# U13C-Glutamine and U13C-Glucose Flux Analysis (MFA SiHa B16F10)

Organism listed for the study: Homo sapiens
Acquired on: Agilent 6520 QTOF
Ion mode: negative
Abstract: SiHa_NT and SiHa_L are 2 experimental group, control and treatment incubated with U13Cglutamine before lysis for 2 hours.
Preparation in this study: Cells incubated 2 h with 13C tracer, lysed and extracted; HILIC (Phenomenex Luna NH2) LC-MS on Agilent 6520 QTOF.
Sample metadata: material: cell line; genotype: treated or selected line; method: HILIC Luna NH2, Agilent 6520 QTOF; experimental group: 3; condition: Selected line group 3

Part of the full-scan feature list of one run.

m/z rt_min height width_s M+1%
314.885 22.53 1.2e3 8 -
157.123 22.53 1.0e3 74 -
330.899 22.55 2.1e3 36 -
272.089 22.56 1.5e3 88 -
288.911 22.56 1.5e3 9 -
344.090 22.58 1.1e3 58 -
248.973 22.58 1.0e3 13 -
339.894 22.60 1.1e3 12 -
439.877 22.61 1.7e3 48 -
220.887 22.61 1.4e3 31 -
554.816 22.63 1.1e3 31 -
264.011 22.63 1.1e3 14 -
595.787 22.63 1.0e3 10 -
330.896 22.65 1.8e3 9 -
208.934 22.66 1.7e3 109 -
537.807 22.66 1.2e3 19 -
344.032 22.66 1.1e3 63 -
477.840 22.68 1.5e3 34 -
339.897 22.68 1.3e3 10 -
288.909 22.70 1.1e3 35 -
537.801 22.71 1.0e3 8 -
330.846 22.75 1.8e3 66 -
337.064 22.75 1.0e3 16 -
373.864 22.75 9.8e2 75 -
260.919 22.78 2.0e3 61 -
211.914 22.78 1.3e3 36 -
330.899 22.80 2.1e3 29 -
264.008 22.81 1.0e3 38 -
520.848 22.83 1.2e3 35 -
428.835 22.83 1.2e3 9 -
308.079 22.85 3.1e3 205 -
431.834 22.85 1.7e3 61 -
198.955 22.85 1.2e3 8 -
413.850 22.86 2.1e3 11 -
176.927 22.90 2.4e3 7 -
192.069 22.90 1.3e3 4 -
319.887 22.90 1.1e3 22 -
193.050 22.90 1.0e3 13 -
312.985 22.91 1.7e3 52 -
276.879 22.91 1.3e3 30 -
177.032 22.91 1.1e3 14 -
308.840 22.95 1.7e3 13 -
285.096 22.95 1.1e3 67 -
314.883 22.96 1.2e3 23 -
254.900 22.98 1.8e3 81 -
208.069 22.98 1.1e3 23 -
295.891 22.98 1.0e3 5 -
358.879 23.00 1.2e3 60 -
212.913 23.03 2.6e3 101 -
613.782 23.05 1.0e3 46 -
560.806 23.06 1.1e3 29 -
516.806 23.08 1.1e3 18 -
416.270 23.11 9.8e2 83 -
330.846 23.13 1.9e3 21 -
150.943 23.15 1.8e3 7 -
254.958 23.15 1.3e3 22 -
308.837 23.16 1.5e3 48 -
272.091 23.16 1.1e3 11 -
249.019 23.16 1.1e3 46 -
198.955 23.16 9.8e2 12 -
356.847 23.18 1.2e3 53 -
220.887 23.18 1.1e3 45 -
295.889 23.20 1.2e3 11 -
259.920 23.21 2.4e3 8 -
141.017 23.21 1.0e3 36 -
413.858 23.23 2.5e3 14 -
630.791 23.23 1.1e3 47 -
285.048 23.26 1.6e3 61 -
492.799 23.26 1.3e3 63 -
428.837 23.26 1.2e3 48 -
214.913 23.30 3.3e3 38 -
379.907 23.30 1.1e3 24 -
613.778 23.30 1.0e3 12 -
177.036 23.31 1.2e3 6 -
408.820 23.31 1.0e3 9 -
150.941 23.33 1.8e3 32 -
233.045 23.33 1.5e3 25 -
276.881 23.33 1.5e3 42 -
174.059 23.35 1.8e3 177 -
211.914 23.35 1.2e3 50 -
330.898 23.36 2.1e3 157 -
176.975 23.40 1.4e3 26 -
314.883 23.40 1.3e3 8 -
233.044 23.43 1.4e3 21 -
264.009 23.43 1.2e3 27 -
276.927 23.45 1.1e3 18 -
640.783 23.48 1.1e3 28 -
434.971 23.48 1.1e3 46 -
254.956 23.50 1.4e3 23 -
478.841 23.51 1.2e3 12 -
550.767 23.53 1.5e3 120 -
208.072 23.53 1.0e3 34 -
490.800 23.55 3.2e3 104 -
191.020 23.55 1.1e3 77 -
312.897 23.58 3.4e3 86 24
208.069 23.58 1.1e3 17 -
255.233 23.61 1.0e3 82 -
253.020 23.63 1.5e3 11 -
400.859 23.63 1.3e3 10 -
348.855 23.65 1.3e3 13 -
